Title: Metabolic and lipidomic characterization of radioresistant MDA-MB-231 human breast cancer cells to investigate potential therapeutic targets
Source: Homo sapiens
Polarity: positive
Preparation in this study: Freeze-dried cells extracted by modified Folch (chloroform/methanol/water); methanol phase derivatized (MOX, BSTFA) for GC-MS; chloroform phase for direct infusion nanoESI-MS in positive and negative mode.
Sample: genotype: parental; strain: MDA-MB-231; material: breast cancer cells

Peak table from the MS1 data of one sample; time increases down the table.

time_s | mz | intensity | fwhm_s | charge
13 | 798.9 | 2.2e4 | 9 | -
13 | 504.6 | 2.2e4 | 3 | -
13 | 808.6 | 2.6e4 | 4 | -
13 | 774.8 | 2.2e4 | 2 | -
13 | 1071.8 | 2.2e4 | 11 | -
13 | 985.3 | 2.2e4 | 6 | -
13 | 684.0 | 2.0e4 | 4 | -
13 | 813.4 | 1.6e4 | 2 | -
13 | 746.7 | 3.4e4 | 0 | -
13 | 734.1 | 3.1e4 | 4 | -
13 | 1036.5 | 2.2e4 | 6 | -
13 | 686.4 | 1.9e4 | 2 | -
13 | 797.2 | 1.8e4 | 4 | -
14 | 1039.3 | 2.1e4 | 5 | 1
14 | 814.4 | 2.0e4 | 3 | -
14 | 685.1 | 1.9e4 | 3 | -
14 | 822.0 | 1.9e4 | 2 | -
14 | 730.6 | 1.8e4 | 7 | -
14 | 750.5 | 1.8e4 | 2 | -
14 | 797.6 | 1.7e4 | 1 | -
14 | 600.5 | 1.6e4 | 2 | -
14 | 676.1 | 1.7e4 | 6 | -
14 | 794.8 | 1.6e4 | 4 | -
14 | 508.9 | 1.6e4 | 1 | -
14 | 759.5 | 2.8e4 | 14 | -
14 | 627.2 | 2.7e4 | 7 | -
14 | 640.9 | 2.0e4 | 10 | -
14 | 624.2 | 1.9e4 | 14 | -
14 | 838.3 | 1.8e4 | 2 | -
14 | 668.3 | 1.7e4 | 1 | -
14 | 806.5 | 2.2e4 | 3 | 1
14 | 532.2 | 2.0e4 | 5 | -
14 | 1169.5 | 1.9e4 | 3 | -
14 | 896.5 | 2.4e4 | 3 | -
14 | 768.7 | 2.1e4 | 2 | -
14 | 793.6 | 1.6e4 | 1 | -
14 | 833.0 | 2.6e4 | 5 | -
14 | 704.5 | 2.3e4 | 5 | -
14 | 1038.6 | 2.3e4 | 2 | -
14 | 680.2 | 1.9e4 | 5 | -
14 | 792.0 | 1.9e4 | 2 | -
14 | 504.6 | 1.8e4 | 2 | -
14 | 508.7 | 2.7e4 | 5 | -
14 | 815.0 | 2.7e4 | 2 | -
14 | 985.4 | 2.6e4 | 9 | -
14 | 823.2 | 2.3e4 | 5 | -
14 | 670.3 | 2.0e4 | 1 | -
14 | 775.6 | 1.8e4 | 4 | -
14 | 792.9 | 1.8e4 | 6 | -
14 | 586.4 | 1.7e4 | 1 | -
14 | 585.2 | 2.6e4 | 4 | 1
14 | 831.4 | 2.5e4 | 4 | 1
14 | 591.1 | 1.9e4 | 5 | -
14 | 1035.6 | 1.7e4 | 2 | -
14 | 772.8 | 1.7e4 | 2 | -
15 | 763.1 | 1.8e4 | 2 | -
15 | 748.5 | 1.8e4 | 3 | -
15 | 591.1 | 1.7e4 | 6 | -
15 | 766.4 | 1.7e4 | 2 | -
15 | 960.0 | 1.7e4 | 9 | -
15 | 826.5 | 1.7e4 | 2 | -
15 | 816.2 | 2.8e4 | 15 | -
15 | 782.3 | 2.6e4 | 1 | 1
15 | 825.0 | 2.0e4 | 13 | -
15 | 1008.3 | 1.7e4 | 2 | -
15 | 812.6 | 1.6e4 | 3 | -
15 | 703.5 | 2.3e4 | 12 | -
15 | 576.4 | 2.3e4 | 7 | -
15 | 719.5 | 2.3e4 | 8 | -
15 | 825.1 | 2.1e4 | 6 | -
15 | 772.7 | 2.1e4 | 6 | -
15 | 565.1 | 1.7e4 | 8 | -
15 | 1054.4 | 1.7e4 | 1 | -
15 | 626.4 | 2.1e4 | 8 | -
15 | 623.1 | 2.0e4 | 17 | -
15 | 707.6 | 2.0e4 | 7 | -
15 | 784.0 | 1.8e4 | 1 | -
15 | 827.3 | 1.6e4 | 1 | -
15 | 782.6 | 3.3e4 | 4 | -
15 | 609.0 | 3.0e4 | 3 | -
15 | 768.5 | 2.6e4 | 6 | -
15 | 609.4 | 2.5e4 | 4 | -
15 | 1070.1 | 1.9e4 | 1 | -
15 | 730.8 | 1.9e4 | 2 | -
15 | 627.9 | 1.8e4 | 2 | -
15 | 1014.9 | 1.7e4 | 3 | -
15 | 798.8 | 2.6e4 | 2 | -
15 | 1072.9 | 1.7e4 | 7 | -
15 | 1040.4 | 1.6e4 | 7 | 1
15 | 774.9 | 2.3e4 | 4 | -
15 | 815.9 | 2.2e4 | 6 | -
15 | 986.3 | 1.9e4 | 9 | 1
15 | 1015.5 | 1.8e4 | 9 | -
15 | 791.5 | 1.7e4 | 5 | -
15 | 1058.9 | 1.7e4 | 4 | -
16 | 718.4 | 2.9e4 | 6 | -
16 | 896.8 | 2.8e4 | 2 | -
16 | 806.4 | 2.6e4 | 4 | -
16 | 685.1 | 2.2e4 | 3 | -
16 | 822.8 | 2.1e4 | 11 | -
16 | 1026.9 | 1.8e4 | 4 | -
16 | 1033.5 | 1.8e4 | 9 | 1
16 | 1009.4 | 3.5e4 | 9 | -
16 | 783.6 | 2.4e4 | 8 | -
16 | 1055.2 | 2.0e4 | 3 | 1
16 | 1034.1 | 1.8e4 | 4 | -
16 | 615.3 | 1.7e4 | 2 | -
16 | 640.3 | 1.7e4 | 8 | -
16 | 579.9 | 1.7e4 | 1 | -
16 | 687.0 | 1.7e4 | 1 | -
16 | 805.0 | 3.1e4 | 12 | -
16 | 627.1 | 3.0e4 | 4 | -
16 | 577.2 | 1.8e4 | 2 | -
16 | 805.1 | 2.7e4 | 11 | -
16 | 774.5 | 2.7e4 | 6 | -
16 | 826.1 | 2.2e4 | 8 | -
16 | 703.9 | 2.1e4 | 9 | -
16 | 1073.5 | 1.7e4 | 5 | -
16 | 617.0 | 1.6e4 | 2 | -
16 | 759.1 | 3.5e4 | 4 | -
16 | 564.4 | 3.4e4 | 2 | -
16 | 615.0 | 3.2e4 | 4 | -
16 | 600.6 | 2.2e4 | 13 | -
16 | 770.5 | 1.8e4 | 4 | -
16 | 707.9 | 1.7e4 | 1 | -
16 | 840.9 | 1.6e4 | 3 | -
16 | 615.7 | 1.6e4 | 1 | -
16 | 825.3 | 1.8e4 | 1 | -
16 | 591.6 | 1.7e4 | 4 | -
16 | 631.0 | 1.7e4 | 4 | -
16 | 746.7 | 2.6e4 | 1 | -
16 | 750.5 | 2.0e4 | 3 | -
16 | 813.9 | 1.7e4 | 2 | -
16 | 1035.4 | 2.1e4 | 17 | -
16 | 614.6 | 1.9e4 | 3 | -
16 | 719.9 | 1.9e4 | 3 | -
17 | 523.0 | 2.4e4 | 4 | -
17 | 815.3 | 2.3e4 | 2 | -
17 | 835.3 | 2.1e4 | 7 | -
17 | 685.1 | 2.1e4 | 2 | -
17 | 1035.5 | 2.0e4 | 16 | -
17 | 612.6 | 1.7e4 | 8 | -
17 | 616.2 | 1.6e4 | 3 | -
17 | 734.2 | 2.7e4 | 4 | -
17 | 508.6 | 2.2e4 | 6 | -
17 | 596.2 | 2.2e4 | 4 | -
17 | 606.8 | 2.1e4 | 8 | -
17 | 894.9 | 2.1e4 | 15 | -
17 | 687.2 | 1.8e4 | 7 | -
17 | 633.1 | 1.7e4 | 5 | -
17 | 578.0 | 2.5e4 | 2 | -
17 | 985.5 | 2.3e4 | 2 | -
17 | 799.2 | 2.2e4 | 4 | -
17 | 1059.1 | 2.1e4 | 8 | -
17 | 777.1 | 2.1e4 | 3 | -
17 | 532.1 | 2.0e4 | 8 | -
17 | 748.6 | 1.9e4 | 6 | -
17 | 795.9 | 1.8e4 | 5 | -
17 | 537.3 | 1.8e4 | 3 | -
17 | 581.0 | 1.6e4 | 3 | -
17 | 718.5 | 2.9e4 | 13 | -
17 | 576.5 | 2.8e4 | 5 | -
17 | 780.3 | 2.8e4 | 1 | -
17 | 811.6 | 1.7e4 | 4 | -
17 | 641.3 | 1.7e4 | 6 | -
17 | 580.1 | 1.9e4 | 5 | -
17 | 734.7 | 3.2e4 | 1 | 1
17 | 522.3 | 2.1e4 | 4 | -
17 | 821.5 | 2.0e4 | 5 | -
17 | 598.8 | 2.0e4 | 5 | -
17 | 747.5 | 2.1e4 | 7 | -
17 | 806.3 | 2.1e4 | 6 | -
17 | 792.1 | 2.0e4 | 2 | -
17 | 1168.2 | 1.9e4 | 5 | -
17 | 617.3 | 1.7e4 | 2 | -
17 | 733.1 | 1.6e4 | 1 | -
17 | 1027.2 | 1.9e4 | 3 | 1
17 | 705.4 | 1.8e4 | 6 | -
17 | 756.5 | 1.7e4 | 4 | -
18 | 796.5 | 2.1e4 | 9 | 1
18 | 596.8 | 2.0e4 | 4 | -
18 | 798.0 | 1.7e4 | 5 | -
18 | 720.8 | 3.2e4 | 3 | -
18 | 762.5 | 2.9e4 | 5 | -
18 | 748.4 | 2.4e4 | 3 | -
18 | 532.3 | 1.7e4 | 3 | -
18 | 776.0 | 1.6e4 | 1 | -
18 | 814.7 | 2.7e4 | 6 | -
18 | 485.2 | 1.9e4 | 2 | -
18 | 744.5 | 1.9e4 | 7 | -
18 | 1169.5 | 1.7e4 | 3 | -
18 | 782.8 | 2.4e4 | 1 | -
18 | 746.8 | 2.2e4 | 1 | -
18 | 896.6 | 2.1e4 | 4 | 1
18 | 813.6 | 1.9e4 | 1 | -
18 | 766.6 | 1.7e4 | 1 | -
18 | 1035.2 | 1.6e4 | 2 | -
18 | 808.5 | 2.3e4 | 6 | -
18 | 823.2 | 2.2e4 | 3 | -
18 | 721.4 | 2.2e4 | 5 | -
